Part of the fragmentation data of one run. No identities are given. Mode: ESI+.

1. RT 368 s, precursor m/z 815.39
459.979: 43
540.048: 47
624.641: 41
662.135: 42
735.179: 45
738.214: 41
739.913: 39
779.077: 52
797.019: 100
805.892: 52

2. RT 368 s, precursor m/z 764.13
284.219: 26
364.147: 23
536.279: 21
690.715: 34
720.787: 20
728.012: 20
733.137: 20
742.003: 19
746.084: 100
754.655: 23

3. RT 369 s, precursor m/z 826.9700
429.429: 21
482.119: 27
750.838: 21
764.208: 26
766.214: 21
777.801: 23
791.377: 62
795.792: 25
808.237: 100
809.125: 76

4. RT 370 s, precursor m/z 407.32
304.345: 6
346.118: 8
361.069: 15
363.241: 16
371.131: 17
372.200: 9
377.096: 7
389.084: 100
390.028: 56
391.449: 9

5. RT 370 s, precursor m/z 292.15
192.103: 9
232.184: 9
246.140: 13
247.124: 9
248.199: 8
251.091: 8
263.889: 14
273.178: 8
274.062: 100
275.092: 32

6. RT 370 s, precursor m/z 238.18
151.968: 8
168.136: 5
176.077: 6
178.133: 19
180.048: 8
192.038: 14
196.095: 8
210.196: 7
220.061: 100
221.020: 21

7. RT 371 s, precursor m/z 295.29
130.045: 100
146.963: 4
236.221: 6
249.094: 8
250.239: 12
251.115: 7
263.164: 6
277.092: 70
278.047: 29
286.301: 5

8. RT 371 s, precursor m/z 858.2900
387.177: 48
390.243: 52
409.212: 39
497.789: 51
514.408: 51
620.050: 93
799.264: 100
813.920: 60
839.748: 56
840.633: 42

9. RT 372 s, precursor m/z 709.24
363.281: 29
595.076: 35
629.031: 38
637.806: 40
647.166: 34
650.390: 27
673.056: 33
674.250: 35
691.000: 100
692.215: 41

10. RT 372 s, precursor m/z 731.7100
442.094: 8
566.950: 11
668.239: 9
687.028: 13
696.040: 31
713.020: 100
713.882: 13
714.613: 23
722.458: 23
723.256: 12

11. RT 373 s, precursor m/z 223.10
87.895: 34
129.949: 18
130.923: 6
148.005: 100
148.988: 34
163.055: 6
178.121: 8
179.034: 6
204.078: 29
205.063: 34

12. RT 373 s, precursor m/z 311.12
237.060: 4
248.880: 4
251.207: 5
265.063: 17
267.136: 4
274.975: 6
278.988: 5
283.128: 4
292.998: 100
294.143: 15

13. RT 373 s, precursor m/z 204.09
125.909: 42
130.123: 9
154.082: 7
157.993: 8
160.073: 8
162.054: 10
167.846: 35
176.065: 11
186.030: 100
188.834: 5

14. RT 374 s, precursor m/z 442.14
376.986: 9
379.279: 9
381.190: 13
398.065: 10
405.291: 11
406.069: 29
406.755: 8
423.075: 34
424.047: 100
425.020: 48

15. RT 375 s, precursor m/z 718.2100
431.081: 14
451.678: 27
579.124: 28
656.036: 14
682.685: 20
696.304: 22
700.025: 100
701.076: 29
708.666: 18
709.349: 19

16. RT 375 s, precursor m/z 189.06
86.001: 68
103.071: 100
118.834: 29
145.114: 20
147.041: 23
147.877: 25
149.059: 26
160.889: 50
170.991: 100
180.124: 38

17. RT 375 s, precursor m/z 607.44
525.243: 11
563.329: 24
571.010: 30
571.728: 11
572.297: 12
575.254: 15
583.596: 9
589.121: 100
590.106: 54
590.922: 33

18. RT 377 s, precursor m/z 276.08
214.119: 10
216.046: 23
230.167: 15
230.982: 9
232.018: 25
240.105: 10
257.073: 15
258.098: 100
259.066: 19
266.793: 12

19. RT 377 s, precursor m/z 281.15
147.011: 63
164.903: 14
183.004: 6
219.027: 6
234.988: 12
237.087: 11
245.055: 14
262.159: 6
263.013: 100
264.106: 17

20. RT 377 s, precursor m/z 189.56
86.039: 72
102.892: 100
119.119: 16
119.851: 27
148.091: 17
162.044: 50
167.000: 90
171.102: 55
171.998: 85
180.025: 18

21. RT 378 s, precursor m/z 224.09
87.925: 38
129.951: 10
147.976: 100
149.009: 48
149.906: 95
164.042: 11
182.044: 13
205.072: 32
206.013: 95
214.912: 10

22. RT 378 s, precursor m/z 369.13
308.107: 6
310.227: 7
323.081: 19
325.273: 8
332.977: 15
334.285: 4
341.221: 5
350.184: 35
351.102: 100
352.055: 22

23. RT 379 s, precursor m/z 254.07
101.935: 34
180.106: 20
194.147: 17
208.183: 23
209.125: 11
210.250: 10
218.225: 9
235.166: 37
236.072: 100
237.126: 9

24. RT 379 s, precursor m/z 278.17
216.008: 7
218.078: 18
219.198: 6
232.110: 11
234.062: 20
235.018: 8
236.130: 6
246.172: 14
260.102: 100
261.021: 33

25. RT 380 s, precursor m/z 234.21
156.095: 8
174.093: 100
175.095: 3
188.129: 4
188.921: 2
190.214: 4
192.057: 3
206.001: 3
216.153: 22
217.098: 6

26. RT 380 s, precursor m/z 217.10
143.938: 10
145.050: 47
146.031: 5
170.996: 8
173.109: 100
175.077: 7
189.026: 8
199.007: 31
199.950: 6
201.149: 4

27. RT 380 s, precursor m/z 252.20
163.996: 7
165.987: 6
178.027: 60
192.055: 6
194.020: 9
205.187: 6
206.014: 24
208.084: 19
234.105: 100
235.114: 12

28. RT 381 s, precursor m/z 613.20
410.960: 12
427.262: 11
478.234: 11
539.614: 14
549.916: 18
577.154: 16
591.031: 20
594.009: 10
595.146: 100
596.173: 23

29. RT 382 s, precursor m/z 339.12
247.313: 4
278.065: 5
280.119: 4
293.165: 12
294.061: 6
295.178: 12
301.998: 5
320.167: 13
321.058: 100
322.107: 23

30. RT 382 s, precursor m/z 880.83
409.987: 100
591.091: 63
679.498: 81
721.995: 67
773.348: 63
831.414: 41
836.800: 89
844.424: 74
862.240: 93
863.221: 91

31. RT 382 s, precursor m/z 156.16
72.875: 76
73.912: 63
95.982: 11
110.022: 23
110.890: 6
113.995: 84
127.990: 25
137.993: 100
139.041: 5
141.007: 4

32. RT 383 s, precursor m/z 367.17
302.153: 5
307.264: 6
321.218: 9
323.127: 10
331.012: 9
332.181: 8
335.110: 8
348.327: 26
349.183: 100
350.120: 28

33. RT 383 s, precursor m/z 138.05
83.033: 8
93.864: 10
95.109: 7
95.940: 50
96.958: 66
109.141: 32
109.993: 100
110.994: 10
119.972: 78
138.047: 85

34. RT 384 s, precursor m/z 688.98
319.220: 18
437.160: 29
585.155: 18
642.280: 18
644.417: 21
645.294: 28
650.366: 19
661.754: 18
670.144: 100
671.181: 65

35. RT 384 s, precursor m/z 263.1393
203.093: 6
217.061: 13
219.096: 9
220.236: 6
227.168: 6
233.029: 8
235.017: 6
244.016: 8
245.051: 100
246.032: 12

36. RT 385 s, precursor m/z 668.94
466.080: 11
548.771: 13
607.157: 12
615.844: 10
623.198: 14
632.274: 14
632.958: 18
650.042: 53
651.217: 100
659.976: 12

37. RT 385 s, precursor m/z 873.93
365.112: 17
637.081: 22
657.238: 24
669.411: 21
787.921: 23
802.325: 31
811.041: 17
812.194: 11
854.453: 21
855.150: 100

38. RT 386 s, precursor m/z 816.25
373.287: 18
430.094: 17
450.934: 20
492.384: 32
630.323: 27
718.549: 24
755.202: 33
772.250: 43
798.128: 100
807.450: 51

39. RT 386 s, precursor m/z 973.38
563.169: 61
565.217: 21
687.294: 30
758.793: 39
822.923: 95
919.130: 38
929.367: 69
955.013: 100

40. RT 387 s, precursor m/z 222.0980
69.917: 4
87.928: 24
115.962: 4
129.908: 13
147.976: 100
158.064: 4
162.036: 5
179.884: 6
202.971: 5
204.042: 46

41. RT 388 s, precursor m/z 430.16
315.195: 6
367.188: 7
384.100: 7
385.147: 30
386.129: 5
394.044: 6
395.059: 9
411.273: 12
412.122: 100
413.057: 23

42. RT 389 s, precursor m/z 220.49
165.033: 7
174.006: 9
175.949: 14
176.965: 14
177.992: 8
179.012: 13
192.081: 8
193.069: 9
201.975: 100
202.948: 65

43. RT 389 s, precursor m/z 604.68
497.329: 9
510.201: 11
523.882: 16
560.091: 23
561.301: 10
568.216: 10
568.989: 10
572.854: 11
586.089: 100
587.107: 62

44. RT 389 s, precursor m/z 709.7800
429.087: 24
615.613: 39
664.323: 29
665.011: 42
666.217: 42
674.117: 39
674.691: 24
691.110: 100
692.155: 99
700.228: 42

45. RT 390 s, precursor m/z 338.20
249.182: 5
274.155: 6
278.232: 6
292.084: 9
293.077: 10
294.091: 14
305.919: 9
319.234: 7
320.116: 100
321.081: 13

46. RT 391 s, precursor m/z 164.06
83.104: 20
86.962: 27
89.979: 24
107.111: 20
108.019: 14
113.064: 22
122.014: 100
136.071: 32
146.133: 60
146.877: 58

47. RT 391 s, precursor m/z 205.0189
126.993: 14
159.970: 12
161.017: 12
162.002: 19
174.882: 9
176.149: 16
177.108: 54
187.072: 100
188.087: 22
189.830: 13

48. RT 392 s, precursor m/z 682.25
258.993: 15
332.834: 20
563.671: 15
618.962: 20
627.111: 15
638.142: 35
654.101: 17
663.109: 63
664.026: 100
664.772: 58

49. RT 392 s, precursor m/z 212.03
100.063: 9
150.023: 11
151.973: 10
166.023: 29
169.834: 12
180.028: 11
183.999: 17
193.120: 9
193.985: 100
195.019: 16

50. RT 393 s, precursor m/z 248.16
178.111: 6
188.047: 10
190.240: 12
202.218: 21
204.075: 23
205.201: 6
206.178: 23
220.060: 13
230.032: 100
230.969: 38

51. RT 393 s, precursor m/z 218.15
158.126: 15
159.029: 11
167.939: 23
172.024: 22
174.166: 10
176.163: 12
185.987: 28
190.101: 14
199.999: 100
201.056: 17

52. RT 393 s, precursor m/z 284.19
140.132: 7
158.075: 46
170.043: 14
238.156: 14
240.067: 9
248.136: 6
256.126: 8
266.064: 100
267.018: 21
275.108: 9

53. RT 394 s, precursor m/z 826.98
510.161: 12
544.175: 11
679.497: 8
764.509: 9
765.347: 8
771.902: 8
783.392: 20
808.063: 9
808.889: 100
811.953: 18

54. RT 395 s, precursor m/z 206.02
86.047: 5
120.924: 4
146.149: 4
150.037: 7
160.119: 5
161.986: 7
164.128: 12
177.993: 13
188.044: 100
189.079: 4

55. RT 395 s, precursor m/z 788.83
432.951: 20
461.118: 21
505.278: 38
743.408: 23
744.724: 20
768.545: 72
769.577: 24
770.188: 100
771.235: 86
772.093: 23

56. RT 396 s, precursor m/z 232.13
172.106: 2
186.075: 3
188.134: 4
190.039: 1
196.023: 3
201.001: 100
204.032: 1
214.049: 27
214.956: 4
217.134: 3

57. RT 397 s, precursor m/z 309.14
221.091: 5
247.138: 8
262.758: 6
265.076: 15
266.199: 5
272.893: 6
277.050: 7
290.246: 20
291.053: 100
292.044: 31

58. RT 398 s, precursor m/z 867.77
368.898: 25
375.404: 36
397.228: 25
410.310: 37
441.247: 33
493.280: 26
643.281: 55
736.012: 31
805.516: 28
849.468: 100

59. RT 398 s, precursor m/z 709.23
583.399: 8
629.472: 11
673.185: 11
674.251: 12
677.638: 10
686.580: 11
687.570: 10
691.043: 100
692.181: 13
700.284: 12

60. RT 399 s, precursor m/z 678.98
510.098: 11
592.625: 9
632.913: 20
642.002: 10
643.191: 21
659.743: 16
660.265: 62
661.040: 100
661.998: 9
670.345: 10

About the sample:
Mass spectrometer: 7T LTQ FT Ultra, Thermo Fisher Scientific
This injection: run type: pooled QC; method: reverse phase LC, positive ESI, FT-ICR
Dataset: MetaboLights MTBLS281 - GNPS Sponge exhalent seawater contains a unique chemical profile of dissolved organic matter
Accession: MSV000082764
